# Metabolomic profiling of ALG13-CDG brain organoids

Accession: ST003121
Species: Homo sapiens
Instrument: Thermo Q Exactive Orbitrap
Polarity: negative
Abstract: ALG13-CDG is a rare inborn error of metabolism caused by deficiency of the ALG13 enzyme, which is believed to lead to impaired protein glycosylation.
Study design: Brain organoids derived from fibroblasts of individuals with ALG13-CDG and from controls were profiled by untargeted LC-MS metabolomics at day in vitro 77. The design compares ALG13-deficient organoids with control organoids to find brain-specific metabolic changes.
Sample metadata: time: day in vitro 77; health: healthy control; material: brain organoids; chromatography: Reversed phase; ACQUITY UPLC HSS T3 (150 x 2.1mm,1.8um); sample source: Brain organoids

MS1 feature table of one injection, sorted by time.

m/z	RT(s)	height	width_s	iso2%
210.155	1465	2.9e6	5	-
258.171	1465	1.6e6	14	-
124.040	1465	7.3e5	6	-
210.155	1466	3.5e6	13	-
212.157	1466	4.0e6	17	-
346.103	1466	6.5e5	14	-
152.072	1467	5.2e5	33	-
116.929	1468	1.3e7	6	-
128.108	1468	6.4e6	8	-
101.024	1468	4.0e6	145	-
226.055	1468	1.3e6	6	-
226.126	1468	8.6e5	5	-
226.162	1468	7.0e5	11	-
336.142	1468	6.2e5	20	-
258.134	1468	5.0e6	12	-
226.160	1468	7.6e5	11	-
226.235	1469	7.2e5	7	-
468.308	1470	6.6e5	11	-
100.934	1470	8.6e6	58	-
200.129	1471	3.7e6	14	-
439.317	1471	5.3e5	6	-
210.155	1472	3.0e6	11	-
421.307	1472	8.2e5	13	-
246.126	1472	1.1e6	15	-
124.040	1472	7.9e5	13	-
210.158	1473	9.5e5	9	-
338.269	1473	5.6e5	16	-
252.124	1473	5.2e5	12	-
351.264	1473	5.0e5	15	-
292.152	1474	1.1e6	16	-
210.157	1474	1.4e6	11	-
301.176	1474	5.5e5	15	-
481.328	1477	5.6e5	12	-
302.197	1478	1.8e6	34	-
116.929	1479	1.2e7	51	-
132.924	1479	5.3e6	241	-
251.176	1479	2.2e6	14	-
210.146	1480	1.4e6	4	-
539.334	1480	7.2e5	26	-
213.169	1480	5.1e5	19	-
471.308	1480	8.4e5	13	-
244.155	1481	2.0e6	15	-
574.387	1481	8.0e5	11	-
347.233	1481	8.1e5	13	-
142.124	1482	5.3e6	13	-
509.360	1483	4.3e6	12	-
312.127	1483	2.2e6	11	-
191.108	1484	6.4e5	15	-
342.228	1484	9.4e6	15	-
227.129	1485	1.5e7	12	-
510.364	1485	1.4e6	11	17
183.139	1485	1.3e6	13	-
240.124	1485	1.1e6	24	-
454.281	1485	7.8e5	11	-
310.166	1485	1.3e6	18	-
330.191	1485	6.5e5	31	-
511.339	1486	2.2e6	21	-
184.134	1487	5.5e6	13	-
282.171	1487	2.3e6	33	-
166.124	1487	9.3e5	11	-
266.139	1487	8.0e5	46	-
140.145	1488	5.4e5	11	-
340.285	1488	5.4e5	20	-
229.144	1489	1.0e7	12	-
511.395	1489	7.1e5	10	-
345.210	1489	5.9e5	17	-
456.297	1489	5.5e5	17	-
344.262	1489	2.2e6	15	-
319.215	1489	9.0e5	14	-
512.343	1489	6.9e5	17	-
343.259	1491	1.2e7	15	-
73.030	1491	1.1e7	22	-
157.106	1491	6.4e6	22	-
344.207	1491	2.9e6	19	-
510.392	1491	2.1e6	13	-
230.148	1491	1.2e6	13	-
274.202	1491	6.2e5	61	-
156.106	1491	5.0e5	15	-
238.145	1492	1.9e6	21	-
199.134	1492	9.8e5	16	-
289.165	1492	7.8e5	33	-
197.118	1492	6.3e5	55	-
237.161	1492	5.5e5	15	-
225.161	1492	5.2e5	18	-
242.176	1492	5.0e6	14	-
226.140	1493	9.4e5	8	-
238.108	1493	7.4e5	12	-
157.087	1493	1.3e6	266	-
210.145	1493	1.1e6	16	-
138.092	1493	6.8e5	12	-
283.239	1494	2.4e6	15	-
243.171	1494	2.3e6	13	-
296.150	1494	7.3e5	22	-
243.179	1494	7.0e5	14	-
523.339	1495	1.3e6	29	-
312.181	1496	3.6e6	21	-
155.071	1496	1.4e6	226	-
210.155	1497	1.0e6	25	-
236.096	1497	9.9e5	10	-
352.157	1497	5.3e5	45	-
